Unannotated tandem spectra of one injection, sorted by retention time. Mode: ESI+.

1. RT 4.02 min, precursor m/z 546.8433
[
(338.108,18),
(337.104,100),
(233.077,13)
]

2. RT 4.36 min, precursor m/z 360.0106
[
(267.053,3),
(215.023,6),
(197.016,4),
(164.080,11),
(163.076,100),
(149.061,4),
(106.038,7),
(105.034,97)
]

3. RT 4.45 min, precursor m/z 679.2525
[
(367.144,3),
(366.140,22),
(365.136,100),
(338.109,9),
(337.105,46)
]

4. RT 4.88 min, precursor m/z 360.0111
[
(164.079,10),
(163.076,100),
(149.060,5),
(105.034,65)
]

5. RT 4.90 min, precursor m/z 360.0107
[
(197.012,5),
(164.079,12),
(163.077,100),
(106.039,7),
(105.034,69)
]

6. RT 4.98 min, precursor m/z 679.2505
[
(367.141,4),
(366.140,22),
(365.135,100),
(338.109,12),
(337.105,54)
]

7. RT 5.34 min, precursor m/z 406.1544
[
(226.066,4),
(203.023,6),
(185.013,5),
(175.046,5),
(171.050,3),
(166.039,5),
(162.041,3),
(161.012,3),
(153.031,6),
(147.068,7),
(144.026,3),
(140.025,3),
(129.055,8),
(122.068,6),
(121.065,61),
(119.049,3),
(111.046,8),
(106.074,11),
(105.071,100),
(93.071,16),
(83.052,5)
]

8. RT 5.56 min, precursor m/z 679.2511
[
(366.140,19),
(365.136,100),
(338.107,10),
(337.104,56)
]

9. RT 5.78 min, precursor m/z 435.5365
[
(409.155,46),
(373.135,33),
(215.024,100),
(197.014,37),
(149.061,37),
(135.077,33),
(119.084,44)
]

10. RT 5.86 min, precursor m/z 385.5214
[
(215.026,10),
(197.013,5),
(179.004,6),
(149.062,8),
(120.052,7),
(119.050,100),
(105.037,7),
(95.049,10)
]

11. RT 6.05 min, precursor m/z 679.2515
[
(367.141,3),
(366.139,23),
(365.136,100),
(338.106,8),
(337.105,49)
]

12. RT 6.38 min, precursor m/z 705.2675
[
(683.251,5),
(665.245,9),
(407.059,8),
(393.162,4),
(392.155,29),
(391.151,100),
(389.046,5),
(371.170,5),
(366.140,4),
(365.138,47),
(338.110,6),
(337.103,16),
(184.071,9)
]

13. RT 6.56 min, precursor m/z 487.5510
[
(442.196,10),
(439.190,8),
(438.189,7),
(437.188,65),
(421.171,12),
(420.183,9),
(419.178,100),
(401.168,34),
(383.159,9),
(285.066,9),
(215.027,9),
(197.012,13),
(105.034,10)
]

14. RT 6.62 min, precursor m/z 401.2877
[
(401.287,100),
(399.307,3),
(399.080,4),
(389.093,4),
(285.067,7),
(215.022,19),
(197.010,11),
(163.077,5),
(149.060,21),
(133.973,6),
(118.968,3),
(115.960,3),
(105.034,7)
]

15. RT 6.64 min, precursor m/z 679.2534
[
(366.140,20),
(365.136,100),
(338.106,10),
(337.105,44)
]

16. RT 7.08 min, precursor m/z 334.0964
[
(215.023,9),
(197.012,5),
(150.064,10),
(149.061,100),
(105.035,36)
]

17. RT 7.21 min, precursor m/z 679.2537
[
(366.140,26),
(365.136,100),
(338.108,10),
(337.105,47)
]

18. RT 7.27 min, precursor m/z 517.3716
[
(517.370,100)
]

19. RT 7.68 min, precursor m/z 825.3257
[
(513.214,6),
(512.212,34),
(511.209,100),
(338.109,3),
(337.104,12)
]

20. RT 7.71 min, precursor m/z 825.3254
[
(513.217,7),
(512.212,35),
(511.209,100),
(337.105,14)
]

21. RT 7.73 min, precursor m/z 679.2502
[
(367.141,4),
(366.140,25),
(365.136,100),
(338.109,7),
(337.105,51)
]

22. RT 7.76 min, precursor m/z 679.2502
[
(366.139,22),
(365.136,100),
(338.108,12),
(337.105,47)
]

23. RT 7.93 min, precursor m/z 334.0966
[
(285.064,3),
(215.025,6),
(197.010,7),
(150.065,12),
(149.061,100),
(105.034,27)
]

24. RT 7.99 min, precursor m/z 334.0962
[
(215.020,5),
(197.016,4),
(150.064,13),
(149.060,100),
(105.034,25)
]

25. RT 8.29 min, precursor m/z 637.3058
[
(637.306,38),
(583.248,6),
(582.246,33),
(581.243,100),
(526.184,9),
(525.181,33),
(469.117,6),
(394.090,6),
(393.086,38),
(337.023,26),
(239.046,4),
(147.117,7)
]

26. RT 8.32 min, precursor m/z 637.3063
[
(637.306,36),
(583.250,5),
(582.246,32),
(581.243,100),
(526.182,8),
(525.180,36),
(469.117,5),
(394.089,7),
(393.086,39),
(338.027,3),
(337.023,30),
(239.047,4),
(147.117,8)
]

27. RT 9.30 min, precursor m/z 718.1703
[
(679.459,8),
(621.426,6),
(554.368,13),
(525.354,6),
(505.333,11),
(496.827,7),
(496.334,12),
(487.330,7),
(467.304,16),
(447.294,10),
(438.291,8),
(409.265,9),
(389.257,6),
(337.103,9),
(308.297,8),
(233.177,10),
(185.076,8),
(184.072,100),
(175.133,9),
(157.103,6),
(117.091,13),
(108.086,5)
]

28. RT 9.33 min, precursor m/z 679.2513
[
(367.146,3),
(366.140,24),
(365.137,100),
(338.107,9),
(337.104,55)
]

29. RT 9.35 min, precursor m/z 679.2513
[
(366.140,26),
(365.136,100),
(338.109,10),
(337.105,46)
]

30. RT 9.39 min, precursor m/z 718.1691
[
(680.469,6),
(563.385,7),
(525.857,8),
(505.333,13),
(496.838,6),
(496.334,11),
(467.303,12),
(447.284,8),
(438.789,11),
(438.287,10),
(409.267,7),
(389.249,12),
(380.747,6),
(380.246,8),
(337.106,8),
(282.277,12),
(186.124,7),
(184.073,100),
(175.132,10),
(157.102,8),
(124.998,6),
(117.092,14)
]

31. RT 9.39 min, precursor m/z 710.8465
[
(693.659,7),
(692.658,10),
(679.466,4),
(621.421,5),
(563.381,6),
(505.334,5),
(399.210,5),
(367.141,6),
(366.138,36),
(365.137,100),
(337.105,12),
(298.277,7),
(280.265,12),
(262.251,4),
(233.172,7),
(184.071,4),
(175.134,6),
(166.125,7),
(157.124,7),
(117.091,10),
(108.087,8),
(99.081,5)
]

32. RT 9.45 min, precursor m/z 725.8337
[
(725.833,100),
(679.461,7),
(621.419,8),
(583.389,4),
(563.380,5),
(554.877,4),
(554.367,8),
(525.349,6),
(496.335,6),
(467.310,12),
(447.297,6),
(438.797,6),
(438.286,5),
(409.268,11),
(389.248,11),
(380.247,4),
(337.103,9),
(331.211,4),
(184.074,5),
(175.132,5),
(157.123,5),
(117.093,7)
]

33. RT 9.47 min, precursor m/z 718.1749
[
(621.421,9),
(563.376,13),
(505.334,11),
(496.330,13),
(467.813,8),
(467.312,13),
(447.290,15),
(438.294,18),
(409.767,13),
(409.262,14),
(389.249,13),
(380.236,13),
(371.244,11),
(351.224,7),
(337.112,7),
(282.281,14),
(184.073,100),
(175.134,10),
(117.093,28),
(108.085,9),
(99.080,7),
(81.033,7)
]

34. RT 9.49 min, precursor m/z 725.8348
[
(725.835,100),
(679.461,6),
(621.417,5),
(583.392,5),
(554.374,7),
(525.855,6),
(525.350,6),
(505.329,10),
(467.809,6),
(467.309,7),
(447.292,13),
(438.793,7),
(438.284,5),
(409.267,8),
(389.251,10),
(380.244,7),
(313.199,5),
(186.125,5),
(184.075,5),
(175.133,7),
(157.105,5),
(117.090,7)
]

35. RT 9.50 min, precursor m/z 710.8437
[
(693.654,5),
(692.655,11),
(563.377,6),
(389.264,5),
(367.142,7),
(366.142,47),
(365.138,100),
(337.103,7),
(298.270,5),
(280.265,13),
(262.253,9),
(233.175,9),
(215.149,5),
(184.076,7),
(175.132,7),
(166.127,5),
(157.122,7),
(138.054,5),
(137.106,11),
(117.093,14),
(108.087,17),
(87.043,5)
]

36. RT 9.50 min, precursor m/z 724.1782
[
(721.482,39),
(680.473,57),
(679.459,49),
(621.424,43),
(563.381,42),
(525.855,34),
(525.344,43),
(505.347,51),
(496.837,39),
(496.342,56),
(467.310,83),
(447.299,93),
(438.292,59),
(429.290,32),
(409.768,39),
(409.270,72),
(371.236,37),
(337.103,48),
(184.074,100),
(175.133,65),
(168.069,36),
(99.082,50)
]

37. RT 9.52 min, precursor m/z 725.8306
[
(725.835,100),
(680.465,5),
(679.463,10),
(641.444,5),
(563.376,9),
(505.331,8),
(496.827,5),
(496.323,6),
(467.817,6),
(447.295,9),
(438.283,8),
(409.766,9),
(409.264,12),
(389.242,6),
(380.241,5),
(371.246,8),
(337.100,6),
(313.201,5),
(233.178,5),
(175.135,6),
(157.100,5),
(117.091,11)
]

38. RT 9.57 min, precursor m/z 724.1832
[
(679.449,33),
(603.410,22),
(563.372,23),
(525.849,19),
(525.354,34),
(505.332,32),
(496.838,27),
(496.324,30),
(467.313,26),
(447.292,31),
(438.794,20),
(438.292,25),
(409.265,27),
(389.255,22),
(380.749,24),
(337.102,24),
(184.072,100),
(157.124,26),
(137.105,19),
(117.092,30),
(99.082,20),
(87.047,19)
]

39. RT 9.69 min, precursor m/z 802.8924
[
(802.887,100),
(795.538,8),
(737.498,13),
(621.417,20),
(563.373,14),
(554.370,13),
(525.849,12),
(525.353,18),
(496.846,10),
(496.333,15),
(467.811,8),
(467.311,22),
(447.291,10),
(438.294,14),
(409.270,9),
(389.251,11),
(380.246,14),
(337.104,8),
(186.127,14),
(157.103,13),
(117.091,8),
(99.082,10)
]

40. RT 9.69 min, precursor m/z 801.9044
[
(737.499,63),
(679.456,63),
(583.403,67),
(563.379,60),
(554.370,60),
(525.860,71),
(525.354,70),
(496.841,78),
(496.328,55),
(467.809,49),
(467.320,70),
(447.294,40),
(438.789,45),
(438.287,100),
(409.768,41),
(409.271,61),
(389.251,59),
(380.241,74),
(233.174,52),
(186.123,64),
(175.136,40),
(157.106,47)
]

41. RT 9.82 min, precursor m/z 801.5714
[
(795.536,43),
(737.501,75),
(679.464,41),
(621.420,44),
(583.396,37),
(563.386,36),
(554.375,37),
(525.352,39),
(505.332,46),
(496.330,36),
(467.808,58),
(467.311,56),
(438.798,38),
(438.289,100),
(409.266,58),
(389.243,40),
(233.175,46),
(186.126,52),
(175.133,60),
(157.123,42),
(117.091,73),
(108.085,41)
]

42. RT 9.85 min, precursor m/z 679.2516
[
(367.144,4),
(366.138,21),
(365.135,100),
(338.109,11),
(337.104,45)
]

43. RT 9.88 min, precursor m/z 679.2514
[
(367.143,3),
(366.140,24),
(365.136,100),
(338.107,10),
(337.105,50)
]

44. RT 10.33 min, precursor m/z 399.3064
[
(399.309,100),
(333.952,5),
(247.930,6),
(159.973,5),
(133.974,6),
(117.961,11),
(115.965,21),
(105.032,6)
]

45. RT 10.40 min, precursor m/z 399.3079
[
(399.309,100),
(397.297,5),
(115.965,19)
]

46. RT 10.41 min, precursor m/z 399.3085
[
(399.306,100),
(397.289,6),
(247.930,6),
(203.021,6),
(133.976,9),
(117.961,5),
(116.973,6),
(115.964,17)
]

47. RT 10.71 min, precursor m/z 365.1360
[
(365.135,100),
(243.101,11)
]

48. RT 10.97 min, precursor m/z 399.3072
[
(399.307,100),
(397.329,5),
(397.289,6),
(247.932,5),
(133.974,9),
(119.955,6),
(116.972,9),
(115.965,11)
]

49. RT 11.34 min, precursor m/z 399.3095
[
(399.307,100),
(397.293,6),
(353.174,6),
(352.681,15),
(248.068,5),
(149.987,10),
(133.973,12),
(117.960,13),
(116.971,9),
(115.965,17)
]

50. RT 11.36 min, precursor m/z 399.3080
[
(399.308,100),
(373.966,5),
(352.675,12),
(289.952,4),
(248.072,5),
(247.932,5),
(133.976,7),
(131.976,4),
(126.965,5),
(117.961,10),
(116.971,13),
(115.966,15)
]

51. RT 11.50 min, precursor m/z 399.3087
[
(399.308,100),
(149.985,8),
(133.975,8),
(117.959,7),
(116.972,7),
(115.964,12)
]

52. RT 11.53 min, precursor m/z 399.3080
[
(399.308,100),
(149.986,5),
(133.974,8),
(116.974,15),
(115.965,12)
]

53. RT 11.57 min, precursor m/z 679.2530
[
(367.144,4),
(366.139,18),
(365.136,100),
(339.107,4),
(338.110,11),
(337.104,49)
]

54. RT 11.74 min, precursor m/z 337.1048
[
(337.105,100),
(335.181,10)
]

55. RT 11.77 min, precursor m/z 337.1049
[
(337.105,100),
(335.185,12)
]

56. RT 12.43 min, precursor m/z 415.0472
[
(415.048,3),
(284.029,4),
(283.026,32),
(281.027,3),
(265.013,7),
(238.999,18),
(212.986,12),
(196.013,4),
(195.012,9),
(176.997,3),
(168.994,4),
(150.985,10),
(150.062,16),
(149.060,100),
(105.035,37)
]

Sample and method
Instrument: maXis
Run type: blank
Method: C18 RP-UPLC maXis Impact positive mode
Accession: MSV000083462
